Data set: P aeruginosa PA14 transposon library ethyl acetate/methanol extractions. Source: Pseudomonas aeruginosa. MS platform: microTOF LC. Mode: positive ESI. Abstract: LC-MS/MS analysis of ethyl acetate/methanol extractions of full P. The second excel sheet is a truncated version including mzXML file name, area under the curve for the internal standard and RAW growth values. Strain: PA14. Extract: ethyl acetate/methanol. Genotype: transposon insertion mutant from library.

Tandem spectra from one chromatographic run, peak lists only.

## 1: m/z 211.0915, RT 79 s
168.0655 100
196.0644 65
183.0906 44
197.0722 33
169.0757 14
84.0786 13
110.0693 12
165.0998 12
149.1028 10
182.0656 10
157.1472 9
120.9516 9
86.0952 8
127.0840 8
128.0703 8
184.0810 8
145.0523 8
84.9576 6
121.0778 6
153.0670 6
193.0823 6
141.0501 6

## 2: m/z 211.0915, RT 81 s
211.0882 100
168.0666 75
183.0939 64
196.0614 34
169.0720 23
181.0817 15
197.0733 11
154.0734 9
156.0626 9
179.0606 9
84.0846 8
182.0841 8
115.0530 7
118.0504 7
117.0649 7
144.0257 6
70.0649 6
167.0880 5

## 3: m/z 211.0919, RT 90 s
168.0689 100
196.0659 63
183.0901 46
197.0688 34
169.0728 25
155.0608 11
132.0538 9
191.0067 8
182.1012 8
192.0653 7
179.0589 7
181.0791 7
193.0736 6

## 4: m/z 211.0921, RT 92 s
168.0664 100
196.0626 74
183.0951 67
169.0688 60
197.0690 56
184.0949 24
86.0952 17
180.0597 15
170.0753 14
132.0098 12
193.0755 12
182.0838 11
131.0740 10
179.1201 10
194.1199 9
167.9911 7

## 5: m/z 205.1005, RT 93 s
146.0592 100
143.0719 97
118.0632 83
144.0789 83
142.0651 36
170.0589 36
115.0515 30
147.0635 27
188.0692 23
117.0607 21
132.0804 20
145.0830 17
159.0930 17
91.0529 15
130.0644 15
155.0608 10
119.0656 9
103.0562 7
92.0560 7
116.0573 7
128.0488 6
160.0894 6
90.0429 4
171.0608 4
127.0553 4
131.0633 4
133.0886 3
105.0653 3
140.0526 3
141.0577 3

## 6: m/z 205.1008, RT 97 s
146.0602 100
118.0652 95
143.0723 72
144.0806 62
142.0646 44
115.0547 35
117.0587 33
130.0654 25
170.0584 23
132.0809 22
159.0918 20
147.0638 17
91.0531 13
188.0698 13
119.0672 9
116.0553 8
155.0605 7
145.0797 6
133.0845 4
127.0527 4
158.0834 4
189.0695 4
140.0505 3
92.0543 3
103.0497 2

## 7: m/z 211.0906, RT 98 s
211.0879 100
168.0679 75
183.0919 38
196.0620 28
197.0681 14
182.0776 12
116.0532 6
120.0769 5
177.8512 5
140.0549 5
98.0583 5
170.0753 5
169.0750 4
180.0596 4
183.1691 4
192.0739 4
179.0433 4
184.1020 4
181.0703 4

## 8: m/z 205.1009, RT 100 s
146.0602 100
143.0722 78
118.0651 77
144.0799 48
115.0540 44
142.0651 30
117.0599 25
170.0604 19
188.0704 14
130.0657 14
159.0928 14
91.0533 12
132.0816 12
147.0647 9
145.0809 8
119.0680 6
189.0736 5
160.0789 3
127.0543 3
128.0439 3
92.0545 3
116.0586 3
131.0709 3
171.0627 3
105.0686 2
155.0603 2
140.0517 2

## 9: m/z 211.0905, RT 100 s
168.0697 100
183.0900 45
196.0643 34
197.0717 24
182.0778 18
167.0549 16
116.9683 10
136.0833 8
169.0768 7
140.0678 6
153.1381 6

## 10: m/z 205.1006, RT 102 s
146.0589 100
143.0725 94
118.0652 80
144.0784 44
142.0645 28
115.0549 28
132.0794 27
170.0592 24
117.0590 22
91.0527 18
130.0660 16
188.0728 12
159.0922 8
145.0790 8
116.0586 7
119.0669 7
131.0742 5
147.0635 4
171.0615 4
133.0807 3
158.0858 3
129.0533 3
157.0914 2
189.0768 2

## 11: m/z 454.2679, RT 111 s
215.1394 100
180.0760 16
254.1409 14
240.1407 13
183.1524 12
70.0650 12
216.1335 10
328.1653 10
129.1001 9
229.1561 9
84.0794 8
197.1338 8
211.1434 8
385.0912 8
244.1309 8
308.0010 8
298.1256 7
222.0954 7
337.1750 7
454.2717 7
120.0843 6
195.0780 6
198.1105 6
245.1378 6
111.0884 6
194.1382 6
227.0903 6
225.1040 6
295.1177 6
118.0880 5
169.0632 5
230.0100 5
262.9651 5
165.1003 5
217.1449 5
315.0322 5

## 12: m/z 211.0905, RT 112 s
168.0674 100
196.0625 74
183.0912 63
197.0679 31
169.0694 18
182.0825 16
184.0968 9
179.0630 6
167.0606 3
181.0770 3
117.0619 2
128.0634 2
130.0620 2

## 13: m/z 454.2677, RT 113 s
215.1379 100
240.1307 19
180.0772 17
216.1420 17
261.1180 10
255.1477 10
129.1042 9
353.2323 8
355.1974 8
277.1039 7
415.6826 7
253.0445 6
341.2188 6
307.1289 6
146.0831 6
147.0786 6
338.9444 6
173.0897 5
311.1634 5
185.0030 5
296.0490 5
171.1413 5
254.1490 5
303.1873 5
372.1062 5
409.1587 5
373.2260 5
337.1737 5
339.1322 5
85.0812 5
182.0756 5
244.1410 5
310.1972 5
321.1707 5
330.1193 5
185.0983 4

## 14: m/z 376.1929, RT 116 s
312.1907 100
229.1542 60
136.0771 46
239.1401 34
153.1004 33
181.0986 29
125.0712 24
233.1319 24
313.1972 23
294.1805 22
70.0628 21
230.1595 20
130.0655 12
220.1440 11
267.1343 10
266.1791 9
159.0632 8
240.1403 8
126.0733 8
84.0789 7
135.0943 7
143.1213 7
227.0616 7
341.1545 7
98.0552 7
149.0254 7
86.0924 6
112.0377 6
185.0899 6
197.1339 6
314.1882 6
360.1667 6
137.1052 6
247.1095 6
268.1405 6
308.1242 6

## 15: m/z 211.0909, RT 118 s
168.0679 100
211.0870 94
196.0640 56
183.0903 43
197.0700 21
169.0718 15
179.0603 7
184.0955 5
182.0829 5
167.0558 4
181.0744 4
198.0738 3

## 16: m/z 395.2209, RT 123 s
266.1258 100
155.0924 78
110.0723 54
217.1208 36
249.1003 31
197.1272 30
267.1245 19
328.1396 16
363.1721 15
235.1186 13
345.1668 11
221.0997 10
314.1711 10
248.1130 10
183.1540 10
70.0614 9
166.0568 8
176.0832 8
199.1074 7
322.1807 7
339.2000 7
156.0940 7
208.1172 7
250.1064 6
169.1299 6
207.1214 6
111.0723 6
181.0982 6
346.1606 5
209.0998 5
198.1316 5
218.1153 5
236.1156 4
296.1645 4
300.1508 4
71.0662 4

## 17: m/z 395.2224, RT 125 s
197.1282 100
266.1254 83
155.0936 50
110.0718 41
217.1187 38
70.0646 23
198.1305 16
267.1292 14
249.1057 12
363.1797 11
169.1316 11
218.1214 11
244.1708 10
345.1677 9
314.1711 7
181.0992 7
339.1982 7
322.1750 6
221.1014 6
209.0916 6
300.1534 6
346.1532 6
111.0728 5
208.1067 5
154.0758 5
98.0586 5
364.1779 5
162.0975 5
227.1274 5
141.1073 5
156.0869 4
235.1196 4
261.1248 4
299.1610 4
84.0438 4
178.1293 4

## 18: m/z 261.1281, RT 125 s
136.0744 100
107.0498 75
154.0701 36
91.0511 35
244.1652 30
70.0650 17
155.0762 17
157.1397 14
261.1271 14
98.0643 13
137.0689 13
153.0713 12
119.0510 11
113.0674 9
134.0687 9
168.0784 9
212.0932 9
188.1080 8
227.0807 7
130.0838 7
116.0810 7
233.1236 7
79.0540 7
192.1098 7
209.1331 7
84.0754 6
147.0478 6
105.0424 6
128.0779 6
114.0572 6
115.0600 6
175.0577 5
108.0527 5
176.1050 5
110.0763 5
118.0672 5

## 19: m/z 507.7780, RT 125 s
217.1186 100
314.1718 78
363.1752 58
266.1268 40
110.0708 39
474.2077 38
245.1261 28
246.1251 27
235.1168 24
237.1206 24
191.0776 23
267.1331 22
261.1235 21
328.1888 20
208.1087 18
86.0955 17
328.6841 17
218.1266 17
318.1500 17
182.0976 16
136.0762 16
286.1489 16
207.1193 15
345.1734 15
475.1951 15
446.2149 15
473.2262 14
219.1690 13
347.1558 13
272.1396 13
339.1911 13
346.1612 13
155.0838 12
213.0865 12
373.1960 12
197.1248 11

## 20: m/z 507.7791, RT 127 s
217.1196 100
314.1734 59
266.1257 34
474.2125 30
345.1673 27
363.1789 27
110.0720 23
491.2359 17
191.0821 17
346.1522 16
218.1223 15
328.1794 15
235.1193 14
473.2277 13
181.0994 12
155.0939 12
446.2205 11
208.1078 11
70.0634 10
315.1741 9
237.1191 9
209.0922 9
327.1599 8
249.1004 8
199.1102 7
226.1235 7
246.1212 7
300.1475 7
476.2614 7
328.6921 6
296.1602 6
475.2118 6
318.1542 5
101.0718 5
213.1282 5
223.1208 5

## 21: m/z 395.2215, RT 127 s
266.1266 100
110.0708 90
217.1202 49
155.0940 39
249.0988 32
339.2042 14
176.0856 13
322.1776 11
120.0826 11
156.0948 11
314.1686 10
267.1329 10
70.0576 10
363.1708 9
221.1022 9
192.1012 9
248.1182 8
239.1316 8
250.1034 8
181.0991 7
183.1476 7
328.1389 7
205.1154 7
320.2010 7
202.1231 7
208.1071 7
121.0642 6
244.1224 6
345.1663 6
238.1342 6
86.0907 5
148.0700 5
232.0642 5
177.0623 5
306.1991 5
340.2054 5

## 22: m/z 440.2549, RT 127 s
212.1058 100
229.1544 72
211.1446 47
196.0597 45
326.2057 43
169.1314 31
327.1671 29
167.0859 25
183.1484 25
325.1936 20
227.1037 16
239.1436 16
125.0713 16
213.1027 16
70.0620 15
201.1185 14
309.1379 14
195.0765 13
197.1257 13
251.2837 13
116.0704 12
308.1618 12
171.0811 12
328.1718 12
184.1075 11
230.1286 11
217.1302 9
312.1880 9
228.1708 9
241.0833 8
310.1378 8
244.1309 8
329.2152 8
112.1120 8
130.0840 8
147.0711 8

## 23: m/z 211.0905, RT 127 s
197.0703 100
168.0693 98
211.0874 90
196.0643 59
183.0907 42
179.0609 22
169.0709 19
198.0768 9
184.0934 8
182.0840 7
154.0726 5
192.0746 4
181.0710 3
153.0439 3
170.0731 3
180.0644 3
155.0748 3
141.0582 2
70.0629 2
80.0489 2
191.1130 2

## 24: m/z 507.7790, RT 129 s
217.1189 100
266.1247 34
314.1684 32
363.1770 31
110.0720 24
218.1210 23
213.1245 22
474.2141 21
473.2252 19
155.0910 16
237.1166 15
491.2299 15
267.1287 15
191.0804 15
246.1345 14
244.1294 14
446.2129 14
345.1633 13
315.1722 13
346.1580 13
327.1616 12
235.1168 11
318.1555 11
180.1088 11
192.1078 11
208.1068 10
347.1564 10
181.1027 9
215.1396 8
328.6852 8
223.1183 8
167.1198 8
209.0900 8
176.0826 8
185.0925 7
226.1157 7

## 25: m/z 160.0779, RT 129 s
160.0755 100
117.0565 12
131.0694 4
77.0717 4
130.0677 4
142.0646 4
90.0460 3
118.0673 3
116.0467 3
140.0484 3
105.0722 2
144.0448 2
145.0558 2
132.0536 2
143.0713 2
119.0667 2
115.0601 2
95.0459 2
129.0391 2

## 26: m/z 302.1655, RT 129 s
233.1290 100
197.1292 55
169.1339 54
136.0753 43
244.1326 35
130.0503 27
261.1225 26
84.0380 22
227.0988 22
234.1314 21
98.0586 21
159.0632 18
138.0837 17
147.0758 15
217.1262 15
84.0789 15
119.0458 15
228.1047 15
245.1306 15
170.1388 13
198.1375 12
107.0480 11
193.0652 11
115.0396 11
199.1076 11
126.0590 10
230.1358 10
72.0743 10
148.0776 10
171.1467 10
226.1125 9
283.1160 9
158.1240 9
87.1038 9
151.0867 9
190.1185 9

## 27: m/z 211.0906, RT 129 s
197.0718 100
168.0692 54
211.0876 51
196.0633 35
183.0930 27
179.0605 26
198.0719 8
169.0759 8
181.0778 3
182.0810 2
193.0695 2
180.0549 2

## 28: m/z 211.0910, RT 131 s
197.0717 100
211.0872 58
168.0679 39
183.0903 24
198.0753 17
196.0645 16
179.0597 12
182.0847 8
169.0717 7
180.0670 6
184.0955 4
142.0591 3
129.0421 2

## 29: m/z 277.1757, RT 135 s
211.1462 100
169.1329 94
183.1508 84
70.0649 68
147.0765 62
227.1012 38
86.0944 37
130.0506 28
84.0450 26
264.2068 24
137.0690 23
184.1521 19
244.1312 15
181.1380 12
197.1275 12
212.1448 12
170.1310 12
209.1519 12
167.1405 9
72.0751 9
134.0984 8
143.1248 8
131.0600 7
179.1148 7
213.1437 7
199.1078 7
120.0775 7
194.1385 7
100.0761 6
151.1182 6
165.1411 6
228.1003 6
102.0561 6
258.0786 6
233.1336 6
242.1435 6

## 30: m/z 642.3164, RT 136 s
212.1037 100
327.1648 52
244.1292 37
213.0939 24
230.1116 14
211.1430 12
167.0802 11
300.1209 10
553.3315 9
195.0722 9
203.0644 8
282.1114 7
245.1270 7
196.0646 6
326.2057 6
357.1854 6
229.1642 6
397.1465 5
465.2125 5
355.1644 5
241.0834 5
329.1797 5
87.0504 5
310.1320 5
354.2161 5
554.3177 5
288.1433 4
174.0642 4
183.1469 4
214.1126 4
332.1498 4
152.0678 4
185.1242 4
467.6766 4
187.0812 4
330.1567 4

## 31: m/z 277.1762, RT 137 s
183.1477 100
70.0642 94
86.0964 86
211.1444 50
169.1392 50
147.0813 32
184.1531 26
244.1224 25
227.1034 21
84.0422 20
264.2120 19
197.1288 15
130.0549 15
167.1547 14
100.0730 12
98.0589 12
199.1004 12
152.1076 11
72.0748 11
212.1535 11
126.0593 10
140.1440 10
148.0961 10
99.0860 10
129.0685 10
195.1378 10
265.2088 10
171.0670 9
179.1127 9
214.1503 9
275.0472 9
151.1263 8
73.0848 8
116.0710 8
153.1232 8
165.1360 8

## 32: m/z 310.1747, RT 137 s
147.1115 100
244.1649 92
70.0650 43
217.1328 38
130.0832 28
104.0555 25
209.1270 20
300.1763 20
245.1604 19
227.1380 17
226.1541 14
148.1182 14
120.0823 13
129.0994 13
103.0568 8
84.0791 8
120.9734 7
185.1142 7
175.0385 6
231.1335 6
85.0815 6
164.1277 6
192.0574 6
195.1082 5
218.1427 5
158.0849 5
181.1015 5
105.0594 5
201.1461 4
267.0854 4
175.9872 4
256.1678 4
237.1021 4
70.0019 4
200.1799 4
210.1213 4

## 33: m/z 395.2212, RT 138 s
266.1252 100
155.0927 85
110.0707 64
249.1004 48
217.1205 32
70.0640 31
267.1243 20
363.1709 19
209.0929 14
181.0972 14
220.1181 13
235.1172 12
393.2068 12
166.0627 12
221.1018 12
345.1731 11
250.0958 11
229.1593 10
195.1171 10
314.1687 9
208.1046 9
238.1243 9
205.1069 8
199.1050 8
276.1719 8
248.1067 8
328.1397 8
156.0990 7
339.1982 7
86.0957 7
227.1313 7
353.1619 7
218.1221 7
245.1245 7
136.0766 6
207.1112 6

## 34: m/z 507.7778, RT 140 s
217.1215 100
473.2229 64
312.1912 63
237.1251 60
266.1238 59
314.1715 49
70.0648 47
363.1765 46
345.1686 45
191.0804 37
244.1628 36
235.1162 35
246.1217 35
346.1476 33
249.0994 29
155.0915 26
215.1409 25
183.1532 24
195.1072 23
318.1520 21
267.1338 21
352.2046 20
272.1438 19
245.1325 19
491.2317 19
263.1277 18
448.2590 18
315.1714 17
447.2186 17
474.2178 17
257.1248 16
236.1204 16
295.1559 16
362.1946 16
296.1725 15
300.1600 15

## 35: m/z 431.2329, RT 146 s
169.0970 100
217.1322 45
141.1032 37
215.1384 33
263.1362 30
245.1299 28
216.1390 26
120.0804 16
116.0703 15
185.1702 13
213.1214 9
229.1523 9
269.1384 8
86.0955 8
186.1742 8
129.1025 7
72.0800 7
147.0632 7
360.1898 7
159.0869 6
170.1028 6
191.1304 6
287.1460 6
316.1566 6
197.1305 6
228.1770 6
70.0627 6
218.1304 6
126.0589 5
132.0394 5
158.1641 5
270.1306 5
348.6950 5
84.0438 5
173.1294 5
247.1095 5

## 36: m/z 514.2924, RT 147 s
229.1561 100
187.0714 14
230.1590 13
159.0764 10
70.0635 3
241.1145 3
183.1481 3
328.2158 2

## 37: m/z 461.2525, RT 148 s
263.1377 100
360.1898 59
229.1538 44
169.1346 33
157.0986 23
197.1316 19
264.1417 16
361.1952 14
230.1556 11
205.0996 8
70.0647 8
126.0548 7
184.1498 6
247.1294 5
167.1048 5
251.1420 5
98.0585 4
271.1730 4
153.0674 4
279.1555 4
86.0905 4
120.0819 4
127.0500 3
141.1034 3
259.1032 3
324.0789 3
72.0812 3
195.1074 3
113.0722 3
116.0741 3
147.1096 3
159.1113 3
364.1878 3
407.2014 3
211.1010 3
214.1309 3

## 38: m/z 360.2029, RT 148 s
229.1546 100
217.1356 82
116.0697 38
120.0790 31
201.1229 23
70.0614 19
218.1383 18
263.1457 17
215.1430 16
230.1550 14
170.0425 14
269.1405 14
211.1460 13
251.1217 12
160.0615 12
270.1034 11
69.0708 11
130.0620 11
199.0985 11
260.1405 10
208.1111 10
183.0403 10
189.1528 10
257.0552 10
183.1535 9
190.0304 9
271.2045 9
352.0475 9
156.1026 9
303.1328 9
158.1027 9
200.1071 9
202.1228 9
103.0564 8
153.0989 8
239.1372 8

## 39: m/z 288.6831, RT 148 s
110.0706 100
223.1560 93
178.1327 65
251.1492 16
116.0696 15
179.1336 12
183.1438 11
224.1578 8
86.0920 8
206.1300 8
70.0667 6
93.0424 6
95.0585 6
145.0757 5
165.0203 5
84.0788 5
83.0602 4
187.1070 4
137.0519 4
102.0881 4
210.0836 4
108.0593 4
190.0859 4
252.1499 4
111.0770 3
139.0665 3
264.1342 3
279.1449 3
181.1051 3
193.1404 3
234.1332 3
274.2043 3
141.1110 3
151.1179 3
176.0542 3
218.1278 3

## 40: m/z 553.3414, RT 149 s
229.1564 100
212.1043 46
440.2504 21
309.1472 21
325.1888 21
553.3334 16
211.1447 15
230.1580 14
343.1972 12
183.1490 11
184.1089 10
326.1769 9
167.0812 9
308.1609 8
267.1336 7
195.0766 7
239.1400 6
213.1057 5
264.1344 4
441.2548 4
423.2227 4
70.0632 4
307.1747 4
86.0957 3
422.2350 3
310.1507 3
125.0711 2
284.1600 2
536.3057 2
344.2013 2
327.1749 2
377.2163 2
